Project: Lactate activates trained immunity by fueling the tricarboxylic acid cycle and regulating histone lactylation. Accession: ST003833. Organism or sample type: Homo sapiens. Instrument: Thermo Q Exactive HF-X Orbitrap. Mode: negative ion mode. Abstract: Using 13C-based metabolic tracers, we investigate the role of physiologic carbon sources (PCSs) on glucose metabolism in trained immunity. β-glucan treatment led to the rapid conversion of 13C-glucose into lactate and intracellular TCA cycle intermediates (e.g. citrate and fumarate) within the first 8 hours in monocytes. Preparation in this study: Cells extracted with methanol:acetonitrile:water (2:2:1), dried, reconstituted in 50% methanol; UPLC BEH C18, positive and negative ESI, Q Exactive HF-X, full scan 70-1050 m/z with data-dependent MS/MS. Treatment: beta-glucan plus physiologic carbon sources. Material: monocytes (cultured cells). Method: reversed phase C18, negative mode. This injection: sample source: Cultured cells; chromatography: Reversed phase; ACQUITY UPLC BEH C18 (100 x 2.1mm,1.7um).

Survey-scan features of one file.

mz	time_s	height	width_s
146.961	256	5.5e4	3
229.127	256	1.2e4	3
122.025	256	7.5e4	3
110.976	256	5.0e4	74
105.019	256	1.5e4	4
258.044	257	1.0e4	3
96.970	258	3.8e4	80
145.051	258	2.9e4	4
226.108	258	2.0e4	5
135.031	258	1.3e4	6
105.019	258	1.2e4	2
192.067	258	1.1e4	6
134.061	259	1.2e4	3
243.044	259	3.3e4	3
146.961	260	5.5e4	8
145.051	260	3.0e4	4
332.059	261	1.5e5	3
134.047	261	1.5e5	4
124.007	261	1.3e5	6
296.082	261	5.0e4	3
359.078	261	1.6e4	3
359.125	261	1.6e4	3
274.075	261	1.1e4	7
175.098	261	2.3e4	4
222.080	262	5.2e4	3
135.031	262	1.2e4	8
140.986	263	1.5e4	5
191.946	263	1.4e4	142
105.019	263	1.2e4	4
245.150	263	1.2e4	3
88.040	263	5.3e4	4
145.051	264	2.5e4	2
122.025	265	7.5e4	7
105.019	265	1.3e4	2
111.020	266	5.9e4	68
354.976	266	5.5e4	3
346.944	266	5.0e4	3
344.947	266	4.0e4	3
164.035	266	2.4e4	4
358.970	266	1.6e4	3
